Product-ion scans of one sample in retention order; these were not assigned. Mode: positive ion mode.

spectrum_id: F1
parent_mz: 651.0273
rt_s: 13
x: [90.9772, 106.9479, 158.9612, 160.9818, 174.9376, 191.0777, 192.0812, 207.0491, 216.9251, 216.9753, 219.0842, 226.9472, 237.0945, 242.9256, 265.0775, 278.9748, 313.0063, 327.0469, 337.1633, 346.1296, 353.1447, 359.1651, 359.1945, 362.1192, 374.0530, 390.0140, 405.1577, 412.1934, 430.9094, 459.0892, 473.1445, 505.2522, 513.0987, 538.1635, 539.1058, 610.5301]
i: [11, 13, 19, 6, 15, 100, 16, 14, 6, 7, 31, 30, 6, 17, 21, 6, 6, 25, 7, 6, 7, 9, 6, 6, 6, 7, 6, 6, 6, 6, 12, 8, 6, 9, 6, 6]

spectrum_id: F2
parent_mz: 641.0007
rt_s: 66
x: [159.0733, 241.0166, 274.0079, 297.1613, 310.7128, 364.9511, 394.9040, 422.0631, 461.1611, 517.9898, 561.9662, 602.0214]
i: [31, 27, 30, 35, 27, 29, 27, 26, 27, 25, 37, 100]

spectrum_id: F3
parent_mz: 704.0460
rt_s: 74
x: [301.9823, 389.8321, 408.7926, 457.0198, 490.0013, 529.9503, 558.8575, 602.0182, 622.0327, 644.0052, 645.0102, 645.0688, 646.0179, 696.7948]
i: [5, 6, 5, 5, 5, 6, 6, 16, 7, 100, 6, 5, 6, 5]

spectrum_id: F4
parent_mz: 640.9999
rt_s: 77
x: [219.1093, 235.0645, 331.2183, 393.9416, 459.2170, 475.9937, 478.0021, 507.2528, 602.0323, 603.0334, 604.0382, 619.9803]
i: [28, 20, 41, 25, 21, 21, 29, 21, 100, 27, 21, 25]

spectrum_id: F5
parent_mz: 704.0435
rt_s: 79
x: [140.0692, 269.2300, 406.9005, 425.6853, 468.8477, 527.1423, 536.0399, 602.0215, 644.0110, 645.0102, 646.0135, 685.9612]
i: [5, 4, 4, 5, 5, 5, 4, 18, 100, 22, 4, 7]

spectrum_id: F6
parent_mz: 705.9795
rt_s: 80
x: [226.9772, 390.7816, 438.9011, 590.9434, 602.0249, 622.0337, 644.0102, 644.0928, 644.9901, 646.0219, 685.9732, 705.9826]
i: [4, 4, 6, 5, 23, 13, 100, 4, 8, 4, 12, 15]

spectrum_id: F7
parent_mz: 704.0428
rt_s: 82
x: [86.0932, 128.0702, 243.1935, 289.8677, 314.8591, 378.9333, 442.8877, 469.1791, 554.0046, 582.1370, 602.0312, 644.0121, 645.0121, 646.0065, 685.9705]
i: [5, 7, 6, 4, 5, 5, 6, 5, 4, 5, 9, 100, 21, 7, 6]

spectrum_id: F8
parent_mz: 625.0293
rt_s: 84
x: [331.9546, 393.9691, 413.9761, 455.9891, 475.9927, 477.9894, 540.0066, 541.0097, 558.0161, 622.0286, 623.0312]
i: [2, 3, 2, 3, 3, 5, 12, 3, 4, 100, 31]

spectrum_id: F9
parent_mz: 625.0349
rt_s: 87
x: [393.9713, 455.9867, 475.9944, 477.9893, 540.0078, 541.0111, 558.0137, 622.0285, 623.0315]
i: [3, 2, 3, 6, 14, 3, 4, 100, 33]

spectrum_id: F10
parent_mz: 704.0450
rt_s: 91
x: [475.0114, 478.5492, 551.5064, 601.9622, 602.0263, 623.0086, 644.0124, 645.0144, 646.0187]
i: [5, 6, 5, 5, 19, 7, 100, 6, 5]

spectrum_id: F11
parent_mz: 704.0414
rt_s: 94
x: [82.9483, 84.9600, 364.9697, 399.1454, 491.9036, 499.2788, 516.7700, 546.8168, 582.0088, 602.0138, 603.0336, 644.0109, 645.0071]
i: [6, 7, 5, 6, 6, 5, 6, 6, 6, 12, 9, 100, 18]

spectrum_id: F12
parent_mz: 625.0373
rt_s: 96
x: [393.9716, 413.9756, 415.9720, 455.9875, 475.9939, 477.9901, 540.0063, 541.0093, 558.0166, 622.0283, 623.0319]
i: [4, 3, 2, 3, 4, 5, 16, 4, 5, 100, 31]

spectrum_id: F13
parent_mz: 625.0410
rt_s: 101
x: [393.9722, 413.9775, 455.9866, 475.9917, 477.9893, 540.0063, 541.0112, 558.0169, 622.0295, 623.0317]
i: [4, 2, 3, 4, 6, 13, 3, 4, 100, 36]

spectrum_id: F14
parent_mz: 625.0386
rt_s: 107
x: [393.9698, 413.9770, 455.9872, 475.9918, 477.9882, 540.0067, 541.0122, 558.0177, 622.0290, 623.0329]
i: [3, 2, 3, 3, 5, 13, 3, 5, 100, 33]

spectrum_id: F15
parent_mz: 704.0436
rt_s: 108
x: [301.9755, 332.8972, 603.0218, 644.0108, 645.0070]
i: [4, 5, 4, 100, 21]

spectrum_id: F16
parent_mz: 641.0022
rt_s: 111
x: [135.0054, 173.1257, 316.7896, 336.8654, 397.1450, 479.9913, 602.0201, 603.0232, 630.7798, 631.0236]
i: [36, 31, 35, 32, 28, 29, 100, 57, 33, 37]

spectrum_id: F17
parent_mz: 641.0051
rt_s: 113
x: [213.0676, 268.1706, 285.9224, 307.9812, 316.9547, 475.9263, 498.2388, 518.0193, 601.9780, 602.0247, 603.0009, 638.0011]
i: [23, 22, 22, 30, 21, 27, 21, 23, 51, 100, 25, 29]

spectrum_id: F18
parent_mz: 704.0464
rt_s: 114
x: [258.9609, 277.9327, 288.9458, 325.8791, 353.9641, 368.8669, 452.0210, 456.8202, 554.9741, 602.0273, 643.9101, 644.0079, 645.0147, 687.2952]
i: [5, 5, 5, 5, 5, 5, 5, 7, 6, 5, 6, 100, 23, 7]

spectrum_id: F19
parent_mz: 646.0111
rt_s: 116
x: [152.0574, 283.0250, 315.2949, 390.8768, 398.8213, 401.0623, 412.1397, 602.0284, 644.0136, 644.0767]
i: [6, 6, 6, 7, 6, 6, 5, 7, 100, 10]

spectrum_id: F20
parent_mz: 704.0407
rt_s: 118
x: [245.0785, 266.9131, 301.2115, 346.9960, 456.9440, 539.4740, 602.0012, 622.0294, 644.0078, 644.6638, 645.0079, 645.0832, 646.0317, 665.9774, 685.9892]
i: [4, 5, 5, 5, 4, 5, 6, 7, 100, 5, 21, 5, 5, 5, 5]

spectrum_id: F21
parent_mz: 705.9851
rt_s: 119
x: [372.9325, 403.9529, 454.9211, 465.0160, 526.7695, 533.2072, 537.5690, 540.0022, 584.9143, 602.0215, 602.0659, 622.0201, 635.1747, 644.0111, 645.0198, 705.9802]
i: [5, 5, 6, 6, 5, 4, 4, 4, 6, 18, 9, 9, 6, 100, 22, 23]

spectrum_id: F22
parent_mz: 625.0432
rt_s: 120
x: [331.9538, 393.9700, 413.9759, 455.9868, 475.9919, 477.9887, 540.0067, 541.0067, 558.0178, 622.0289, 623.0319]
i: [2, 3, 2, 3, 3, 5, 13, 3, 3, 100, 34]

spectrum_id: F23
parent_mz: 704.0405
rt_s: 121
x: [167.0517, 215.1299, 241.0464, 282.1381, 328.9781, 353.1113, 397.2112, 467.9297, 602.0322, 603.0212, 619.9827, 623.0330, 644.0085, 645.0041, 685.9839]
i: [5, 5, 5, 5, 4, 5, 5, 5, 4, 5, 4, 5, 100, 27, 4]

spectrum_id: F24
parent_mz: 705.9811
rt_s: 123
x: [191.9885, 354.8092, 496.0117, 523.6418, 558.1638, 602.0301, 622.0193, 644.0100, 644.2769, 645.0140, 658.0012, 705.9814]
i: [7, 4, 4, 6, 5, 15, 9, 100, 5, 23, 4, 24]

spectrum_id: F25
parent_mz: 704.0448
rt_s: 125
x: [317.9287, 441.0923, 467.1531, 572.8870, 602.0376, 603.0093, 644.0068, 645.0156]
i: [4, 5, 5, 5, 8, 5, 100, 11]

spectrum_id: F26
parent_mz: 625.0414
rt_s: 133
x: [393.9726, 413.9777, 455.9869, 475.9934, 477.9888, 540.0071, 541.0111, 558.0184, 622.0298, 623.0319]
i: [3, 2, 3, 3, 6, 13, 3, 4, 100, 33]

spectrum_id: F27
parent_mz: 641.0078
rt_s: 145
x: [162.0500, 262.9467, 286.9218, 300.9101, 318.0919, 332.8661, 339.1715, 394.8072, 432.4929, 482.1063, 535.9904, 601.9827, 602.0217, 617.9865, 622.0331]
i: [18, 16, 16, 20, 19, 17, 15, 20, 18, 21, 16, 38, 100, 15, 19]

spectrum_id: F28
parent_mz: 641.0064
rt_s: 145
x: [132.9900, 252.9521, 257.9361, 274.0761, 328.9832, 350.8624, 396.8261, 400.1120, 478.0179, 494.1630, 582.0158, 602.0151]
i: [51, 40, 56, 42, 37, 38, 44, 43, 37, 40, 48, 100]

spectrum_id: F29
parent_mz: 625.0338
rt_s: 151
x: [393.9698, 413.9765, 415.9710, 455.9884, 475.9938, 477.9899, 540.0071, 541.0092, 558.0172, 622.0294, 623.0317]
i: [4, 2, 2, 2, 3, 5, 13, 4, 4, 100, 34]

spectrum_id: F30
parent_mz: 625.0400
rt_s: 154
x: [331.9536, 393.9710, 413.9780, 455.9876, 475.9932, 477.9916, 540.0079, 541.0082, 558.0157, 622.0278, 623.0322]
i: [2, 3, 3, 2, 3, 5, 12, 3, 5, 100, 30]

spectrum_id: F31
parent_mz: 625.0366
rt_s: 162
x: [393.9704, 413.9740, 455.9868, 475.9960, 477.9893, 540.0079, 541.0099, 558.0175, 622.0291, 623.0322]
i: [3, 2, 3, 3, 5, 13, 4, 4, 100, 32]

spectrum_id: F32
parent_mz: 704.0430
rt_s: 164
x: [80.9464, 181.0655, 266.8435, 328.0902, 394.8003, 409.9627, 431.1773, 449.0614, 474.2033, 573.0136, 602.0304, 644.0135, 644.1216, 645.0187, 701.2576]
i: [5, 8, 5, 5, 5, 7, 5, 7, 8, 7, 9, 100, 7, 17, 8]

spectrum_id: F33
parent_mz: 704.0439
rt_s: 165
x: [235.0992, 239.2355, 332.1436, 368.9621, 384.0387, 441.0092, 542.1981, 602.0327, 614.8739, 643.9106, 643.9518, 644.0097, 645.0063, 646.0316, 701.2286]
i: [6, 6, 5, 4, 5, 5, 5, 11, 4, 6, 13, 100, 17, 5, 9]

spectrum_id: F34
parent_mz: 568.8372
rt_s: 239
x: [84.0802, 116.0630, 124.1093, 129.1016, 133.0623, 185.0370, 197.1339, 198.1261, 213.0878, 214.0898, 226.1196, 227.1238, 230.1132, 231.1138, 242.1535, 243.1338, 283.7023, 325.1837, 329.1765, 337.1493, 339.2006, 340.2058, 354.1675, 371.1874, 399.1846, 405.7611, 441.2655, 453.2786, 454.2823, 455.2898, 468.2479, 469.2428, 485.2752, 553.3237, 564.3056, 567.3112]
i: [3, 2, 2, 3, 5, 2, 3, 3, 13, 3, 30, 8, 100, 9, 5, 2, 2, 3, 2, 6, 13, 5, 3, 4, 3, 2, 2, 5, 3, 3, 29, 10, 3, 3, 3, 4]

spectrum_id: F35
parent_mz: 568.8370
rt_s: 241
x: [115.0981, 132.1058, 184.1079, 185.1337, 194.9664, 197.1286, 198.1296, 213.0863, 215.1435, 226.1187, 226.1642, 227.1220, 228.1747, 230.1141, 231.1153, 242.1441, 254.0875, 264.8862, 284.1227, 306.9315, 312.2050, 339.2046, 354.1801, 356.2238, 381.1998, 399.1885, 423.2263, 443.2974, 467.2467, 468.2425, 481.2648, 509.3056, 553.3293, 554.3446, 561.6971, 567.2708]
i: [7, 7, 7, 6, 5, 5, 11, 19, 5, 57, 7, 8, 10, 100, 17, 8, 6, 5, 7, 5, 7, 27, 7, 7, 6, 5, 8, 5, 5, 37, 6, 6, 10, 7, 5, 5]

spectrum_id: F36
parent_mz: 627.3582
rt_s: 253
x: [110.0709, 120.0830, 156.0746, 217.1346, 229.1524, 245.1093, 270.1540, 286.1740, 290.9854, 326.9363, 327.2038, 335.0220, 337.2213, 365.2179, 378.0862, 383.2301, 384.2306, 388.8820, 399.2071, 410.0263, 421.7782, 422.9746, 442.0758, 446.8582, 464.0337, 469.1595, 486.9590, 530.2815, 541.9998, 542.7456, 560.0242, 590.4689, 623.0383, 623.3293, 624.0368, 625.0312]
i: [6, 7, 10, 16, 33, 9, 11, 11, 6, 7, 6, 6, 14, 6, 6, 70, 12, 7, 8, 7, 7, 9, 8, 6, 6, 6, 6, 8, 9, 6, 8, 7, 12, 7, 100, 22]

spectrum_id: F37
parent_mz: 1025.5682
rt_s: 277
x: [139.0563, 209.0924, 233.1649, 245.1141, 296.1963, 342.1871, 355.1583, 359.2069, 374.1783, 455.2650, 456.2624, 470.2433, 472.2970, 473.3078, 486.2719, 554.3311, 555.3322, 565.3009, 583.3246, 584.3301, 585.3372, 653.3975, 682.4025, 683.4045, 730.3923, 745.2187, 753.4607, 781.4598, 782.4723, 783.4603, 810.4103, 827.4282, 827.5740, 828.4354, 829.4384, 1025.5708]
i: [3, 5, 5, 7, 7, 13, 4, 3, 3, 5, 5, 3, 5, 3, 3, 6, 7, 3, 35, 19, 6, 12, 5, 3, 4, 3, 4, 37, 20, 4, 3, 100, 3, 49, 14, 73]

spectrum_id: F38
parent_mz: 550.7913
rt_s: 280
x: [98.0564, 136.0744, 137.0780, 155.0862, 156.0880, 183.1497, 195.0793, 195.1478, 196.0740, 213.0869, 217.1329, 229.1322, 230.1146, 235.1458, 240.1708, 245.1272, 252.1295, 261.0194, 267.9270, 268.2083, 272.1202, 302.1494, 337.2241, 338.2274, 339.2201, 340.8405, 360.1900, 365.2198, 382.1502, 393.9322, 399.2003, 400.2046, 408.1935, 455.2776, 484.2816, 512.2810]
i: [5, 21, 7, 15, 5, 28, 6, 5, 6, 18, 29, 5, 100, 39, 9, 19, 22, 5, 6, 5, 5, 4, 17, 9, 4, 6, 6, 21, 6, 5, 5, 7, 8, 8, 6, 7]

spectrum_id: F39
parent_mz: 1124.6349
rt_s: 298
x: [199.1435, 245.1305, 247.1282, 342.1825, 343.1802, 344.1825, 428.2773, 454.2209, 455.2650, 456.2850, 472.2396, 540.3232, 554.3285, 556.3155, 583.3236, 584.3246, 585.3295, 644.0067, 653.4052, 654.4033, 681.2715, 682.3872, 781.4569, 782.4666, 783.4598, 809.4199, 810.4451, 827.4336, 909.4749, 910.4835, 926.4136, 926.4973, 927.5004, 928.5120, 1108.6240, 1124.6372]
i: [4, 6, 5, 11, 3, 17, 4, 4, 10, 3, 16, 4, 6, 3, 36, 16, 7, 3, 11, 5, 3, 7, 57, 19, 6, 9, 3, 3, 3, 5, 6, 96, 58, 14, 3, 100]

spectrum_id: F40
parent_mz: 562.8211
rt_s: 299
x: [118.0859, 120.0790, 126.0544, 171.1516, 183.1144, 195.1143, 197.1328, 199.1080, 199.1416, 200.1372, 209.0955, 217.1383, 227.1020, 228.1104, 229.1200, 230.1219, 245.1281, 261.1520, 292.1652, 306.1473, 326.1729, 330.2203, 342.1783, 344.1816, 358.2223, 359.2188, 375.2377, 427.2683, 454.2269, 455.2685, 456.2661, 472.2905, 473.3059, 486.2761, 487.2751, 555.3296]
i: [16, 58, 27, 67, 20, 54, 13, 92, 34, 13, 17, 36, 95, 30, 42, 15, 50, 15, 17, 16, 14, 15, 80, 65, 23, 16, 15, 23, 21, 100, 22, 63, 15, 27, 15, 20]

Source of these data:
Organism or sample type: Staphylococcus aureus
Acquired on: impact
Study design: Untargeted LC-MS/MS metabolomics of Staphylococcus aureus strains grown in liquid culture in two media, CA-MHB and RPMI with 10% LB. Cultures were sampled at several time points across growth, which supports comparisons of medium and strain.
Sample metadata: strain: LAC; medium: CA-MHB; method: positive polarity, MS2; time: 2.5 h
Data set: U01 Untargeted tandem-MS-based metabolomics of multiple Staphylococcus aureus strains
